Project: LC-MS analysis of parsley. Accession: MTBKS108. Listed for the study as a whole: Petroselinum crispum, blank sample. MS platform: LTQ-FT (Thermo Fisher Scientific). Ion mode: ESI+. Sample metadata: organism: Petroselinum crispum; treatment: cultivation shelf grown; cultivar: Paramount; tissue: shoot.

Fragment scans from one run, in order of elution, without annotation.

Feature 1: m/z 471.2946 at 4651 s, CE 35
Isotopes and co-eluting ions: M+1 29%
strong (>30%): 309.231 417.295 453.299
medium (5-30%): 161.121 217.150 233.155 235.228 307.302 325.297 343.352 351.194 361.306 379.273 399.359 435.413
weak (<5%): 175.124 201.106 215.225 241.158 259.316 271.277 277.256 283.165 289.286 301.252 319.176 337.257 393.364

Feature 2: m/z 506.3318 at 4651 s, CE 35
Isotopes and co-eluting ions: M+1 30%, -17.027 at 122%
strong (>30%): 327.052 471.382
medium (5-30%): 217.184 235.178 282.302 294.204 299.118 308.265 309.215 338.281 419.344 424.264 436.158 448.417 460.463 461.956 470.754 475.210 489.452 497.044 497.716
weak (<5%): 159.081 298.014 369.834 420.443 435.315 453.320 487.152

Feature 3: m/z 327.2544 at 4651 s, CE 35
strong (>30%): 235.229 309.229
medium (5-30%): 213.068 217.230 249.206 250.925 253.005
weak (<5%): 97.042 109.057 123.069 129.019 137.099 143.013 151.135 154.941 175.001 227.112 237.173 267.179 281.250 291.326

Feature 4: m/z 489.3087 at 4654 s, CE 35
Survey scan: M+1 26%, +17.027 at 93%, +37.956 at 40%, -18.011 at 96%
strong (>30%): 325.327 471.457
medium (5-30%): 146.940 215.191 221.139 233.190 251.223 269.190 289.172 307.292 470.806
weak (<5%): 159.197 165.166 229.115 235.283 359.863 445.090 453.155 480.123

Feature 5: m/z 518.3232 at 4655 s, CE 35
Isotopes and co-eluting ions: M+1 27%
strong (>30%): 500.398
medium (5-30%): 183.998
weak (<5%): 435.835

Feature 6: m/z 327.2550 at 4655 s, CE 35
strong (>30%): 235.129 309.218
medium (5-30%): 217.204 237.243 249.246 250.928 253.214
weak (<5%): 129.032 137.152 142.974 151.091 168.982 174.973 199.243 213.145 227.068 267.255 291.244

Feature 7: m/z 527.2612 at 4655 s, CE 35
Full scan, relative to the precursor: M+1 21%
strong (>30%): 508.457 509.373 517.831
medium (5-30%): 275.128 293.239 333.021 337.319 339.332 351.196 355.301 364.158 365.044 388.875 408.407 435.451 441.447 444.279 446.965 453.221 456.546 467.008 471.108 481.412 483.169 491.258 495.467 497.210 510.216

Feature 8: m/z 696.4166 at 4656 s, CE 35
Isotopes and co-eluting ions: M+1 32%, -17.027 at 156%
strong (>30%): 597.763 649.971 677.842 679.317
medium (5-30%): 266.251 344.012 352.168 395.361 407.491 413.838 418.986 451.312 458.891 478.267 499.523 535.780 599.851 602.375 604.484 623.188 624.811 636.507 641.756 661.383 664.465 668.942 678.561 686.832

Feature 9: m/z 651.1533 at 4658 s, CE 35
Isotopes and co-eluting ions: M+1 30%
strong (>30%): 271.099 519.149
medium (5-30%): 565.144
weak (<5%): 403.327 432.978 475.124 633.257

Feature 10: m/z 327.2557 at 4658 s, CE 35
strong (>30%): 309.223
medium (5-30%): 213.191 217.157 227.171 235.157 249.258 250.925 253.095
weak (<5%): 129.030 131.034 137.155 143.031 155.079 169.108 174.880 183.120 199.101 237.275 281.272 291.232 299.352

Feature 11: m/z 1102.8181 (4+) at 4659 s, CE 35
strong (>30%): 544.005 737.588 793.653 812.025 832.540 940.781 974.816 995.941 1031.813 1035.512 1069.377 1084.257 1212.405 1369.275 1420.270
medium (5-30%): 554.250 572.126 916.359 948.627 1000.801 1012.896 1066.390 1085.844 1300.781 1370.125

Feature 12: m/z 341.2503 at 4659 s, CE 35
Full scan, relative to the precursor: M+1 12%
strong (>30%): 323.270
medium (5-30%): 247.262
weak (<5%): 121.073 134.995 149.184 231.216 245.164 305.305

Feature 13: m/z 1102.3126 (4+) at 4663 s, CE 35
strong (>30%): 339.937 599.147 709.627 743.279 793.219 824.616 847.472 876.636 940.630 943.344 1026.916 1056.385 1082.032 1084.324
medium (5-30%): 534.937 960.173 1085.641

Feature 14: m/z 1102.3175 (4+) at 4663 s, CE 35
strong (>30%): 793.694 927.797 940.575 1040.992 1084.761
medium (5-30%): 328.306 678.037 731.264 797.666 804.593 904.757 919.028 939.667 951.045 955.447 957.269 1066.606 1073.105 1140.323 1370.338

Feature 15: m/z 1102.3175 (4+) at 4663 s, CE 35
strong (>30%): 778.396 985.470 1016.482 1057.774 1081.426 1083.313
medium (5-30%): 415.614 451.485 608.507 751.599 755.340 796.846 807.829 836.635 897.547 1011.049 1022.882 1044.749 1053.026 1084.700 1087.028 1502.365

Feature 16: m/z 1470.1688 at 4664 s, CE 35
strong (>30%): 671.513 1074.518

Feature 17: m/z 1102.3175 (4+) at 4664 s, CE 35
strong (>30%): 407.363 691.808 709.324 710.079 744.715 772.196 791.468 793.938 866.462 922.718 940.663 955.368 990.547 1026.559 1052.396 1065.547 1085.871 1328.203 1488.569 1537.882
medium (5-30%): 522.446 667.324 881.601 883.424 1084.522 1177.808 1383.690 1789.133

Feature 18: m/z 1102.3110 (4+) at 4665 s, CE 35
strong (>30%): 603.213 621.696 1044.596 1053.484 1058.635 1059.422 1085.700
medium (5-30%): 437.012 523.323 675.523 731.769 786.432 793.899 940.546 973.047 1002.753 1018.476 1028.196 1035.867 1041.543 1067.108 1084.374 1120.779 1165.582 1426.091

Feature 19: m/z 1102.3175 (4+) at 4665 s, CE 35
strong (>30%): 612.664 1019.504 1325.217
medium (5-30%): 793.864 878.548 901.108 917.717 972.480 974.323 980.952 1084.515 1248.612

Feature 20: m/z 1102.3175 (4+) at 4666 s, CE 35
strong (>30%): 580.714 721.660 722.904 795.860 948.983 1025.578 1066.741 1074.298 1083.070 1090.938
medium (5-30%): 467.247 777.656 794.210 857.903 881.430 925.804 1057.821 1071.174 1083.983 1084.909

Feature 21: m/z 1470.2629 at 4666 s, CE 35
strong (>30%): 663.760 1313.870 1384.793 1428.702 1452.353

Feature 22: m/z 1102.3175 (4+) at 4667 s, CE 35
strong (>30%): 1065.588 1069.848 1377.045 1425.889
medium (5-30%): 974.554 980.861 1058.502 1070.515 1086.190 1130.152 1151.836 1154.591 1157.393 1178.248 1200.576 1206.703 1267.305 1328.217 1358.169 1371.532 1381.568 1443.347 1488.398 1594.469 1735.994 1808.930 1852.973 1991.059

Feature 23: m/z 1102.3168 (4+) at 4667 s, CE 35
strong (>30%): 400.308 473.208 830.055 923.635 976.578 1081.410 1085.922 1187.461 1281.169 1327.823
medium (5-30%): 340.339 664.687 701.595 706.590 776.756 817.612 819.808 877.653 940.372 949.378 979.706 981.490 1018.852 1154.300 1226.306 1319.137 1415.731 1552.713

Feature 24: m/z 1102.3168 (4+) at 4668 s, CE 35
strong (>30%): 1019.685 1074.453 1088.505 1392.324
medium (5-30%): 601.258 605.697 650.530 811.061 931.279 970.429 996.441 1017.528 1024.813 1075.644 1241.116
weak (<5%): 656.444 1084.385

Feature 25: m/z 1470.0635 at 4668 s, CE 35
strong (>30%): 999.975 1113.282 1331.332 1356.840
medium (5-30%): 1086.244

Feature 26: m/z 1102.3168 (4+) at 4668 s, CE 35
strong (>30%): 587.183 758.471 829.903 847.631 907.083 944.344 1049.428 1074.033 1085.676 1151.881 1178.276 1312.800 1357.289 1370.918 1406.150 1442.443 1487.312 1580.862
medium (5-30%): 417.557 515.406 602.978 676.197 791.788 927.370 1074.708 1377.206 1405.213 1945.437

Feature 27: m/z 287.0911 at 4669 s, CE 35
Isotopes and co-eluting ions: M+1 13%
strong (>30%): 202.992
weak (<5%): 201.031 202.026

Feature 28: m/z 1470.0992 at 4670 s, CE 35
strong (>30%): 1269.969 1384.985 1438.258 1449.305 1451.666
medium (5-30%): 590.053 607.230 1034.582 1128.835 1138.180 1427.396

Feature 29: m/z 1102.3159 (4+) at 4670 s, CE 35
strong (>30%): 1070.017 1377.236
medium (5-30%): 1028.274 1033.210 1057.711 1065.483 1066.429 1081.312 1151.689 1158.021 1178.766 1235.653 1262.735 1267.623 1269.080 1313.212 1318.893 1319.856 1425.922 1426.553 1629.038 1679.911 1736.443 1809.463
weak (<5%): 791.311 1281.402 1358.859 1735.456

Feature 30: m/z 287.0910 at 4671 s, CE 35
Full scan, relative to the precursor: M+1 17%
strong (>30%): 203.014
medium (5-30%): 202.145
weak (<5%): 201.020

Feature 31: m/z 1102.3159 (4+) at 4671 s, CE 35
strong (>30%): 476.787 755.468 939.880 986.617 989.828 1029.322 1071.705 1083.902
medium (5-30%): 688.892 863.616 927.891 947.390 1017.560 1065.513 1074.640

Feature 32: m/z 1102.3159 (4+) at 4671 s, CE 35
strong (>30%): 1029.179 1065.078 1065.953 1070.095 1377.587 1414.946
medium (5-30%): 1025.560 1033.266 1067.995 1081.342 1083.872 1178.417 1201.072 1257.944 1269.178 1302.381 1328.080 1358.014 1358.868 1371.501 1372.291 1378.203 1420.764 1425.915 1426.538 1680.111 1736.293 1810.381

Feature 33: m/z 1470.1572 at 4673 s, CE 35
strong (>30%): 525.089 898.619 1140.924 1407.460

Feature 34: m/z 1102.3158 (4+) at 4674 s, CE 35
strong (>30%): 1065.418 1070.007 1377.185 1426.384
medium (5-30%): 907.335 1019.098 1033.272 1066.594 1114.162 1151.544 1157.735 1178.951 1200.807 1223.663 1235.299 1236.476 1301.579 1312.571 1327.944 1328.585 1357.616 1371.253 1414.116 1538.068 1630.122 1736.195 1809.923 1920.751

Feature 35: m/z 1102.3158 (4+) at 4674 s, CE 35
strong (>30%): 432.548 451.927 521.623 737.214 861.384 865.833 887.780 891.086 936.564 955.921 1018.771 1021.333 1052.750 1058.728 1072.818 1081.523 1085.268
medium (5-30%): 867.573 906.659 988.665 995.597 1042.588 1066.394 1390.825

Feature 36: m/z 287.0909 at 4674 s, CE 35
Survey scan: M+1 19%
strong (>30%): 203.016
medium (5-30%): 202.117
weak (<5%): 201.014

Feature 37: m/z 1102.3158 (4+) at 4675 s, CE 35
strong (>30%): 1065.954 1070.089 1178.308 1371.446 1377.351 1426.480
medium (5-30%): 1028.854 1033.596 1065.270 1071.194 1151.867 1178.997 1235.255 1236.231 1301.708 1312.900 1328.071 1357.982 1414.198 1415.416 1500.192 1537.657 1581.553 1679.111 1679.756 1735.686 1736.442 1809.790

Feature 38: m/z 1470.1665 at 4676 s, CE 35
strong (>30%): 1405.073 1407.863 1426.159
medium (5-30%): 1230.205 1355.337 1451.501

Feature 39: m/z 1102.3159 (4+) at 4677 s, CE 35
strong (>30%): 1069.915 1312.818 1377.138
medium (5-30%): 1028.663 1033.298 1065.186 1065.821 1066.799 1151.753 1157.756 1177.988 1178.839 1235.847 1269.121 1328.241 1357.998 1365.578 1370.844 1371.522 1414.764 1420.020 1425.693 1426.624 1536.916 1537.855 1594.304 1736.285 1991.796

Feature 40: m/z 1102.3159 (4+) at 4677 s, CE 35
strong (>30%): 590.042 704.902 841.438 869.779 890.617 904.609 968.419 984.516 1027.687 1067.786 1079.553 1080.653 1085.180 1089.542 1263.925 1424.774
medium (5-30%): 1072.554

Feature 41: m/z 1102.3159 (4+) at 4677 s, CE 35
strong (>30%): 1065.514 1070.081 1377.395 1426.170
medium (5-30%): 1029.026 1033.237 1066.168 1178.081 1178.748 1268.664 1269.289 1293.010 1301.563 1312.903 1328.413 1357.731 1371.467 1406.002 1414.740 1415.673 1426.865 1487.789 1594.416 1629.850 1679.493 1735.830 1853.888 1992.153

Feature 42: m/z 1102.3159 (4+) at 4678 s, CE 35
strong (>30%): 1065.495 1066.121 1070.318 1313.081 1328.573 1371.729 1377.443 1426.569
medium (5-30%): 1029.233 1033.609 1061.353 1067.611 1152.503 1158.439 1177.950 1178.798 1201.442 1230.577 1269.240 1314.051 1359.073 1414.759 1488.006 1630.396 1735.760 1736.690 1809.854 1853.734

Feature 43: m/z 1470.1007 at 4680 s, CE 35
strong (>30%): 1273.643 1438.731 1446.333 1450.891 1451.688
medium (5-30%): 793.755 1367.059 1433.968

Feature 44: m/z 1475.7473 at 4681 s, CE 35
strong (>30%): 1449.588 1458.742
medium (5-30%): 642.385 1187.095 1432.090 1448.291

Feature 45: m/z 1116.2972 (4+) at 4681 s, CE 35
strong (>30%): 433.120 1071.736 1098.948 1330.037 1330.723
medium (5-30%): 455.578 544.384 585.412 646.391 722.650 736.184 856.918 920.171 951.129 1001.429 1009.704 1074.032 1083.817 1097.697 1264.536 1285.044 1362.661 1397.466 1428.395
weak (<5%): 665.402 1017.454 1079.689 1168.958

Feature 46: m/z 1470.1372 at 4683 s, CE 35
strong (>30%): 597.429 637.698 1218.780 1441.088
medium (5-30%): 1375.818

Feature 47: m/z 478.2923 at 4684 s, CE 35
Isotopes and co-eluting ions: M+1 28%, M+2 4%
strong (>30%): 337.310 338.307
weak (<5%): 460.258 461.252

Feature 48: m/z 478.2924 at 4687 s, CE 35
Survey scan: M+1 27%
strong (>30%): 337.287
weak (<5%): 460.226

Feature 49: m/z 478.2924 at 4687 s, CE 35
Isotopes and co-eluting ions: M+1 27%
strong (>30%): 337.314 338.308
weak (<5%): 460.268 461.344

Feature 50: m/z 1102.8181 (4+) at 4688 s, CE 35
strong (>30%): 592.609 955.509 1084.361 1361.113
medium (5-30%): 704.330 778.791 811.457 821.965 865.649 1033.678 1044.228 1059.203 1070.265 1085.289

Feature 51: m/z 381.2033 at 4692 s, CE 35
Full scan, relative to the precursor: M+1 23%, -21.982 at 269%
strong (>30%): 363.189
medium (5-30%): 134.031 161.067 189.123 243.242 244.107 245.177 297.213 323.288 362.169 363.866 371.343 372.318
weak (<5%): 173.190 190.106 209.157 251.112 256.304 281.910 290.204 298.244 316.853 334.926 340.349 345.240 354.339 365.260 365.891
